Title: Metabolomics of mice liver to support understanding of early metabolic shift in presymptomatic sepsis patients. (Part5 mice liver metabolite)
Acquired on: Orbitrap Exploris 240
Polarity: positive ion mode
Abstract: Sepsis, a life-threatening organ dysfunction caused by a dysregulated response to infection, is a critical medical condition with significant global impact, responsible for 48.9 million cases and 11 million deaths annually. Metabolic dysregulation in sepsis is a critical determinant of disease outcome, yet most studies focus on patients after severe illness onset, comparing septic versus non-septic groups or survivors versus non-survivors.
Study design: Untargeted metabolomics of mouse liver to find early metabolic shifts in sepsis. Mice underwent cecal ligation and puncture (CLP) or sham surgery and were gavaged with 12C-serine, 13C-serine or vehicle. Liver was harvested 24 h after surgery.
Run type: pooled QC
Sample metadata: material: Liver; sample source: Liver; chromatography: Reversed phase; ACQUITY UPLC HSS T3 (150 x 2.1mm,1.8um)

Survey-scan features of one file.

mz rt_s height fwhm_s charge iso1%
117.959 7 8.3e5 5 - -
150.969 11 1.3e6 11 1 2
104.963 11 4.2e5 13 - -
164.984 11 1.2e5 9 - -
79.956 12 5.4e5 18 - -
191.972 12 4.2e5 42 - -
264.873 12 3.8e5 51 1 5
263.889 12 3.3e5 51 - -
96.982 12 2.6e5 18 - -
81.954 12 2.6e5 17 - -
88.968 12 1.8e5 11 - -
282.883 12 1.5e5 50 - -
281.899 12 1.3e5 11 - -
130.963 12 1.2e5 11 - -
98.980 12 1.2e5 21 - -
173.029 16 2.2e5 25 - -
159.013 16 6.9e5 33 - -
431.819 18 4.4e5 36 1 19
417.840 18 1.5e5 24 - -
117.959 25 1.4e6 2 - -
400.800 25 1.7e5 46 - -
118.086 27 7.8e5 5 - -
132.958 27 6.5e5 5 - -
89.964 29 5.6e5 21 - -
462.825 31 2.7e5 45 - -
89.964 32 6.0e5 6 - -
118.086 37 8.3e5 31 - -
89.964 37 5.9e5 3 - -
172.992 40 1.8e5 48 - -
89.964 44 6.3e5 8 - -
89.964 48 6.4e5 5 - -
135.969 52 4.1e5 56 - -
89.964 52 7.5e5 11 - -
176.972 53 1.9e5 48 - -
73.969 54 3.3e5 47 - -
259.143 54 2.0e5 3 - -
256.134 54 1.8e5 3 - -
85.089 54 1.7e5 3 - -
305.148 55 1.3e6 3 1 12
303.148 55 1.1e6 3 1 13
265.145 55 9.6e5 3 1 11
293.119 55 8.9e5 3 1 11
204.220 55 6.1e5 3 1 13
112.112 55 4.6e5 5 1 9
449.078 55 2.8e5 3 1 23
84.044 55 2.8e5 4 - -
297.116 55 1.9e5 3 - -
118.966 55 1.8e5 51 - -
302.140 55 1.4e5 3 - -
69.045 57 3.3e5 6 - -
208.087 58 4.9e5 3 1 9
147.163 58 2.1e5 3 - -
246.090 58 1.3e5 3 - -
248.090 58 2.6e5 5 1 9
74.096 59 1.9e5 5 - -
86.993 61 8.9e5 3 1 12
101.008 61 7.3e5 3 1 12
132.998 61 5.9e5 3 1 3
218.984 61 5.0e5 2 1 24
216.951 61 4.6e5 2 - -
130.965 61 4.2e5 3 - -
148.976 61 3.0e5 5 - -
234.961 61 2.9e5 2 - -
102.970 61 2.8e5 3 - -
248.901 61 2.7e5 3 - -
232.923 61 2.6e5 3 1 17
114.988 61 2.4e5 3 - -
232.999 61 2.1e5 2 - -
116.986 61 1.9e5 3 - -
68.982 61 1.8e5 3 - -
120.020 61 1.8e5 3 - -
249.949 61 1.7e5 3 1 16
147.014 61 1.6e5 3 - -
86.009 61 1.4e5 3 - -
137.029 61 1.4e5 3 - -
218.186 61 1.3e5 3 - -
250.933 61 1.2e5 3 1 18
105.003 61 7.1e5 3 1 12
89.107 61 4.8e5 3 - -
151.009 61 1.7e5 3 - -
257.944 61 1.6e5 3 - -
125.953 61 1.6e5 3 - -
117.959 63 1.4e6 5 - -
115.087 63 1.3e6 2 1 5
70.065 63 6.9e5 3 - -
155.079 64 7.7e5 4 - -
84.081 64 4.0e5 5 - -
138.053 64 1.3e5 3 - -
298.187 65 1.3e6 3 1 12
171.053 65 9.7e5 3 - -
90.977 65 7.1e5 2 - -
164.930 65 5.4e5 2 - -
276.871 65 4.9e5 2 - -
142.948 65 3.9e5 3 - -
158.964 65 3.1e5 3 - -
185.069 65 9.2e5 3 - -
174.896 65 9.0e5 3 - -
158.922 65 4.9e5 3 - -
198.876 65 3.7e5 3 - -
84.911 65 3.4e5 3 - -
120.966 65 3.0e5 3 - -
156.042 65 2.8e5 3 - -
298.993 65 2.5e5 3 - -
283.019 65 1.8e5 3 - -
86.909 65 1.3e5 3 - -
243.109 67 6.7e5 2 - -
261.156 67 2.7e5 3 - -
98.984 67 2.7e5 4 - -
243.026 67 2.6e5 3 - -
303.214 67 2.0e5 2 - -
234.145 67 1.9e5 4 - -
204.134 67 1.7e5 3 - -
142.026 67 1.7e5 3 - -
129.102 67 1.5e5 5 - -
261.037 67 1.3e5 5 - -
213.098 67 9.2e5 2 - -
161.128 67 7.9e5 3 - -
157.074 67 4.3e5 3 - -
191.139 67 3.6e5 3 - -
185.960 67 2.5e5 2 - -
198.097 67 2.5e5 3 - -
173.021 67 2.2e5 3 - -
87.055 67 2.0e5 3 - -
133.061 68 8.8e5 3 - -
148.004 68 8.4e5 3 - -
163.978 68 6.5e5 3 - -
196.968 68 5.7e5 3 - -
275.171 68 5.6e5 3 - -
116.034 68 4.3e5 3 - -
95.060 68 3.6e5 3 - -
83.060 68 2.5e5 3 - -
74.024 68 2.4e5 3 - -
304.956 68 2.0e5 2 - -
197.952 68 1.8e5 3 - -
127.021 68 1.8e5 3 - -
143.049 68 1.5e5 3 - -
325.002 68 1.4e5 2 - -
93.045 68 1.2e5 2 - -
86.096 69 1.3e6 3 - -
206.055 69 7.9e5 3 - -
125.000 69 5.4e5 3 - -
283.998 69 2.5e5 3 - -
262.140 69 2.5e5 3 - -
193.082 69 1.8e5 3 - -
429.971 69 1.6e5 3 - -
363.007 69 1.2e5 3 - -
175.144 69 1.1e6 3 - -
216.063 69 5.6e5 3 - -
290.100 69 4.1e5 3 - -
189.980 70 5.8e5 3 - -
248.161 70 4.0e5 5 - -
163.071 70 1.9e5 3 - -
291.166 70 1.7e5 3 - -
74.060 71 5.1e5 3 - -
170.058 71 4.5e5 4 - -
326.108 71 3.2e5 3 - -
290.087 71 2.7e5 3 - -
148.074 71 1.7e5 4 - -
194.058 71 5.8e5 3 - -
101.071 71 5.2e5 4 - -
185.032 71 4.0e5 3 - -
169.058 71 2.8e5 3 - -
250.122 71 2.8e5 5 - -
179.055 71 1.6e5 3 - -
115.039 71 1.2e5 5 - -
151.048 71 1.2e5 4 - -
560.079 72 4.3e5 6 1 25
237.181 72 3.3e5 2 - -
221.077 72 1.5e5 5 - -
119.118 72 1.5e5 3 - -
296.066 73 1.4e6 4 - -
121.099 73 3.3e5 3 - -
132.066 73 3.2e5 3 - -
177.087 73 2.9e5 4 - -
332.193 73 2.3e5 4 - -
247.058 73 2.2e5 3 - -
178.107 73 2.1e5 4 - -
76.076 73 1.6e5 2 - -
187.071 73 1.3e5 3 - -
298.064 73 1.2e5 3 - -
276.155 73 1.0e6 3 1 12
124.087 73 8.2e5 3 - -
153.092 73 8.0e5 3 - -
154.134 73 6.6e5 3 - -
116.071 73 5.0e5 3 - -
257.124 73 4.9e5 4 - -
284.135 73 3.9e5 3 - -
158.092 73 3.6e5 3 - -
204.098 73 3.2e5 3 - -
415.054 73 2.9e5 5 - -
176.116 73 2.7e5 3 - -
349.033 73 2.6e5 2 - -
140.143 73 2.1e5 3 - -
210.134 73 1.4e5 3 - -
191.066 73 1.4e5 3 - -
106.086 73 1.3e5 3 - -
280.995 74 1.4e6 4 1 11
261.119 74 1.3e6 3 - -
163.060 74 1.3e6 5 1 11
127.039 74 8.5e5 3 - -
207.098 74 6.9e5 2 - -
217.082 74 6.2e5 2 - -
162.076 74 6.1e5 4 - -
216.098 74 5.6e5 3 - -
97.028 74 5.2e5 3 - -
294.148 74 5.0e5 3 - -
407.076 74 4.9e5 3 - -
382.043 74 3.3e5 3 - -
355.032 74 2.6e5 3 - -
244.093 74 2.4e5 5 - -
243.109 74 2.3e5 3 - -
74.096 74 2.2e5 28 - -
144.066 74 2.1e5 3 - -
69.034 74 1.9e5 5 - -
295.011 74 1.6e5 3 - -
109.028 74 1.4e5 3 - -
405.051 74 1.3e5 3 - -
294.003 74 1.2e5 3 - -
160.097 75 1.3e6 3 - -
205.068 75 4.4e5 3 - -
335.192 75 3.7e5 3 - -
175.058 75 8.1e5 3 - -
118.942 75 1.4e5 9 - -
99.044 75 1.3e5 5 - -
233.063 76 6.4e5 5 - -
289.162 76 1.9e5 3 - -
90.091 76 1.5e5 4 - -
140.068 77 2.1e5 4 - -
285.119 77 1.3e5 3 - -
310.113 77 1.2e5 2 - -
237.181 77 8.7e5 3 1 10
257.147 77 8.1e5 3 - -
156.042 77 3.3e5 4 - -
205.082 77 1.6e5 3 - -
119.959 77 1.6e5 23 - -
159.076 78 3.6e5 3 - -
176.103 78 3.5e5 3 - -
360.150 78 2.1e5 3 - -
166.053 79 8.5e5 3 - -
249.037 79 2.5e5 5 - -
210.097 79 2.3e5 5 - -
104.071 79 1.9e5 7 - -
228.108 79 1.7e5 3 - -
168.087 79 9.2e5 3 - -
118.061 79 3.8e5 3 - -
262.103 79 2.9e5 5 - -
150.076 79 2.9e5 3 - -
146.081 79 2.3e5 4 - -
133.050 79 2.2e5 3 - -
218.114 80 1.4e6 2 - -
260.053 80 1.3e6 3 1 9
186.076 80 1.2e6 3 1 8
222.097 80 1.0e6 3 1 8
147.076 80 4.6e5 3 - -
138.055 80 4.4e5 3 - -
465.169 80 2.6e5 2 - -
259.086 80 1.4e5 3 - -
177.087 81 5.7e5 3 - -
184.073 81 5.4e5 6 1 8
168.066 81 3.7e5 3 - -
286.962 81 1.2e5 3 - -
90.055 81 3.7e5 4 - -
370.074 81 3.5e5 3 - -
303.177 81 1.6e5 3 - -
276.167 82 4.5e5 3 - -
159.051 82 4.0e5 3 - -
170.092 82 3.9e5 2 - -
144.102 82 3.4e5 2 - -
116.045 82 3.3e5 3 - -
192.980 83 4.3e5 3 - -
115.037 83 3.7e5 4 - -
257.247 83 1.6e5 286 - -
332.274 83 1.4e6 2 - -
172.166 83 8.0e5 3 - -
69.137 83 7.5e5 3 - -
111.148 83 5.0e5 3 - -
114.055 83 3.4e5 3 - -
191.102 83 2.6e5 3 - -
173.092 83 2.4e5 3 - -
68.130 83 1.6e5 3 - -
66.116 83 1.5e5 5 - -
130.050 83 1.4e5 7 - -
85.028 84 1.1e6 3 - -
163.110 84 1.1e6 3 - -
203.086 84 9.3e5 3 - -
104.042 84 4.0e5 3 - -
88.076 84 3.2e5 27 - -
275.135 84 1.8e5 4 - -
69.045 85 6.7e5 8 - -
188.176 85 6.7e5 2 - -
248.124 85 2.8e5 5 - -
245.077 85 2.1e5 2 - -
129.066 85 1.8e5 4 - -
263.087 85 1.7e5 3 - -
115.963 85 1.4e5 205 - -
235.092 85 3.1e5 5 - -
180.087 85 1.3e5 3 - -
117.959 86 1.4e6 12 - -
138.055 86 4.6e5 3 - -
76.076 86 3.1e5 3 - -
177.087 86 2.2e5 3 - -
325.113 87 1.3e6 5 1 12
365.105 87 9.8e5 3 1 16
304.162 87 7.7e5 3 1 9
381.079 87 4.1e5 3 - -
145.050 87 2.0e5 3 - -
222.097 87 8.2e5 5 1 8
458.187 87 5.7e5 3 1 20
278.128 87 3.4e5 3 - -
221.113 87 2.6e5 3 - -
205.082 87 1.7e5 3 - -
215.995 88 6.8e5 3 - -
144.066 88 6.5e5 5 1 6
161.092 88 5.3e5 3 - -
117.068 88 2.7e5 3 - -
231.134 88 2.3e5 3 - -
210.089 88 1.8e5 2 - -
98.060 88 1.7e5 4 - -
132.102 89 1.7e5 3 - -
175.071 89 1.4e5 3 - -
120.066 89 2.9e5 3 - -
249.063 89 1.6e5 3 - -
173.042 90 7.4e5 3 - -
260.053 90 5.0e5 3 1 11
168.087 90 3.8e5 3 - -
126.055 90 3.0e5 3 - -
465.169 90 2.9e5 3 - -
150.076 90 1.9e5 3 - -
586.195 90 1.7e5 5 1 23
115.087 90 1.3e5 3 - -
168.066 91 8.9e5 3 - -
176.128 91 7.5e5 3 - -
69.045 91 5.3e5 6 1 5
147.076 92 1.1e6 3 - -
269.116 92 4.9e5 2 - -
345.078 92 4.4e5 2 - -
100.076 92 3.0e5 2 - -
87.044 92 2.3e5 2 - -
192.123 92 1.7e5 3 - -
87.055 92 1.2e5 3 - -
191.103 93 9.4e5 2 - -
219.098 93 8.8e5 2 - -
143.082 93 7.4e5 2 - -
134.027 93 6.6e5 2 - -
162.956 93 6.3e5 3 - -
133.074 93 5.9e5 3 - -
162.076 93 5.7e5 3 - -
157.061 93 5.4e5 2 - -
317.193 93 4.6e5 2 - -
218.113 93 4.1e5 3 - -
263.087 93 4.1e5 2 - -
102.055 93 3.3e5 3 - -
188.128 93 3.0e5 3 - -
218.150 93 2.6e5 2 - -
481.014 93 2.6e5 2 - -
252.144 93 2.5e5 4 - -
97.028 93 2.5e5 3 - -
163.940 93 2.4e5 3 - -
161.092 93 2.4e5 3 - -
88.022 93 2.4e5 3 - -
430.107 93 2.2e5 2 - -
200.103 93 2.2e5 3 - -
203.103 93 2.2e5 2 - -
276.192 93 2.2e5 2 - -
186.112 93 2.0e5 3 - -
119.959 93 1.7e5 5 - -
227.114 93 1.6e5 3 - -
362.167 93 1.6e5 2 - -
127.050 93 1.6e5 2 - -
404.226 93 1.5e5 3 - -
111.055 93 1.5e5 3 - -
134.961 93 1.5e5 25 - -
250.086 93 1.4e5 3 - -
187.071 93 1.4e5 3 - -
90.971 93 1.3e5 4 - -
328.161 93 1.2e5 2 - -
220.118 93 1.2e5 3 - -
205.082 93 1.2e5 3 - -
201.087 94 7.6e5 3 - -
249.108 94 7.0e5 3 - -
276.119 94 5.3e5 3 - -
244.166 94 4.7e5 3 - -
74.096 94 2.7e5 3 - -
298.151 94 2.5e5 2 - -
148.060 94 2.4e5 3 - -
387.145 94 1.9e5 3 - -
172.992 94 1.7e5 33 - -
255.145 94 6.7e5 3 1 11
210.061 94 6.0e5 3 - -
215.016 94 1.5e5 3 - -
244.129 94 1.3e5 3 - -
169.097 95 1.6e5 3 - -
193.064 95 1.4e5 4 - -
102.091 96 2.6e5 4 - -
237.090 96 1.7e5 4 - -
132.102 96 5.2e5 4 1 7
521.106 96 4.9e5 3 1 21
292.018 96 2.8e5 4 - -
252.078 96 2.3e5 4 - -
294.016 96 1.4e5 4 - -
